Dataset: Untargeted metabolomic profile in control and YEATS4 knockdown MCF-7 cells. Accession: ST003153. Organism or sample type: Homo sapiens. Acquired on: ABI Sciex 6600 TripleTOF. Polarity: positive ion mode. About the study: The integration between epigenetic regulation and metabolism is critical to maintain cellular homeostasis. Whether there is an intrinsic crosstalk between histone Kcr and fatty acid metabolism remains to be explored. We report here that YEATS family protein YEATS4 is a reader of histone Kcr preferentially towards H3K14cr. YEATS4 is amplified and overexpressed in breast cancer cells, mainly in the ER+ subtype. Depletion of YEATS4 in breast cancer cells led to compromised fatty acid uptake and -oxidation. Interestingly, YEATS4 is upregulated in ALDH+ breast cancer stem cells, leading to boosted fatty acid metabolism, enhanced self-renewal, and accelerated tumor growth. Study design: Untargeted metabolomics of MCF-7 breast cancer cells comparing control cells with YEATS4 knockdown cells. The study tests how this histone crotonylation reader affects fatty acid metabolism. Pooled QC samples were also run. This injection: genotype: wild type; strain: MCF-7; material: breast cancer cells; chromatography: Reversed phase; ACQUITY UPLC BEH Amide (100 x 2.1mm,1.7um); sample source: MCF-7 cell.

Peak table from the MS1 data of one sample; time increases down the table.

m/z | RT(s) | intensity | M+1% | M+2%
451.258 | 435 | 2.2e3 | - | -
926.374 | 435 | 1.8e3 | - | -
249.081 | 436 | 3.8e3 | - | -
355.248 | 436 | 1.6e3 | - | -
192.045 | 436 | 1.4e3 | - | -
725.164 | 436 | 1.3e3 | - | -
677.917 | 437 | 7.5e3 | 65 | -
474.761 | 437 | 3.2e3 | 46 | -
362.078 | 437 | 2.9e3 | - | -
391.210 | 437 | 2.3e3 | - | -
211.046 | 437 | 1.8e3 | - | -
1057.915 | 438 | 8.2e3 | 129 | -
1065.248 | 438 | 5.6e3 | 148 | -
1063.595 | 438 | 3.4e3 | 142 | -
737.427 | 438 | 3.3e3 | 61 | -
948.515 | 438 | 2.5e3 | 48 | 20
594.297 | 438 | 2.2e3 | - | -
318.189 | 438 | 2.0e3 | - | -
1072.573 | 438 | 1.7e3 | 135 | -
532.295 | 438 | 1.6e3 | - | -
360.154 | 439 | 3.1e3 | - | -
116.074 | 439 | 1.7e3 | - | -
345.099 | 439 | 1.3e3 | - | -
583.174 | 439 | 9.3e3 | 28 | 16
152.062 | 439 | 8.2e3 | 7 | -
547.269 | 439 | 6.5e3 | 27 | -
386.062 | 439 | 3.4e3 | - | -
605.155 | 439 | 2.7e3 | - | -
553.160 | 439 | 1.9e3 | - | -
390.215 | 439 | 1.8e3 | - | -
261.166 | 439 | 1.7e3 | - | -
576.323 | 440 | 3.0e3 | 27 | -
418.222 | 440 | 2.9e3 | - | -
404.230 | 440 | 2.3e3 | - | -
686.385 | 440 | 2.0e3 | - | -
746.931 | 440 | 1.6e3 | 93 | -
175.124 | 441 | 7.4e3 | - | -
273.047 | 441 | 1.4e3 | - | -
653.181 | 441 | 1.4e3 | - | -
735.939 | 442 | 2.1e3 | 74 | -
484.272 | 444 | 4.4e3 | 29 | -
298.109 | 444 | 3.2e3 | 17 | -
419.205 | 444 | 2.5e3 | - | -
545.279 | 444 | 1.7e3 | - | -
310.213 | 444 | 1.7e3 | - | -
767.420 | 444 | 1.4e3 | 85 | -
236.159 | 445 | 1.2e4 | 26 | -
250.103 | 445 | 6.0e3 | - | -
250.997 | 445 | 5.2e3 | - | -
471.311 | 445 | 4.6e3 | 31 | -
372.238 | 445 | 3.4e3 | 20 | -
497.135 | 445 | 2.1e3 | - | -
1133.164 | 445 | 1.9e3 | 128 | -
1043.622 | 445 | 1.9e3 | 102 | -
756.110 | 445 | 1.8e3 | 79 | -
294.172 | 445 | 1.7e3 | - | -
976.453 | 445 | 1.4e3 | - | -
771.298 | 445 | 6.3e3 | 32 | -
433.222 | 445 | 4.3e3 | 21 | -
749.315 | 445 | 3.1e3 | 32 | -
868.176 | 445 | 1.6e3 | - | -
444.049 | 446 | 7.0e3 | - | -
606.110 | 446 | 6.9e3 | 23 | -
762.310 | 446 | 5.8e3 | 35 | -
784.294 | 446 | 3.1e3 | 31 | -
571.214 | 446 | 2.3e3 | - | -
169.139 | 446 | 2.1e3 | - | -
362.100 | 446 | 1.7e3 | - | -
516.263 | 446 | 1.7e3 | 34 | -
335.078 | 447 | 9.6e3 | 13 | -
234.096 | 447 | 9.2e3 | - | -
854.921 | 447 | 2.8e3 | 79 | -
857.460 | 447 | 2.8e3 | - | -
857.213 | 447 | 2.7e3 | 63 | -
306.088 | 448 | 3.1e3 | - | -
310.103 | 448 | 2.9e3 | - | -
734.380 | 448 | 2.6e3 | - | -
837.093 | 448 | 2.3e3 | 32 | -
235.643 | 449 | 6.7e3 | - | -
247.103 | 449 | 6.4e3 | - | -
310.099 | 449 | 3.0e3 | - | -
244.174 | 449 | 2.3e3 | - | -
920.386 | 449 | 1.9e3 | - | -
705.367 | 449 | 1.6e3 | - | -
594.142 | 450 | 1.1e4 | 28 | 12
634.136 | 450 | 9.8e3 | 27 | 16
142.031 | 450 | 4.2e3 | - | -
492.262 | 450 | 4.1e3 | 26 | -
389.120 | 450 | 3.2e3 | 19 | -
470.280 | 450 | 3.0e3 | - | -
1082.396 | 450 | 2.5e3 | - | -
1082.200 | 450 | 2.4e3 | - | -
1086.798 | 450 | 2.1e3 | - | -
1086.394 | 450 | 1.9e3 | - | -
1081.997 | 450 | 1.9e3 | 51 | -
1082.802 | 450 | 1.6e3 | - | -
1085.808 | 450 | 1.6e3 | - | -
1086.996 | 450 | 1.5e3 | - | -
572.131 | 450 | 1.4e3 | - | -
307.093 | 450 | 1.4e3 | - | -
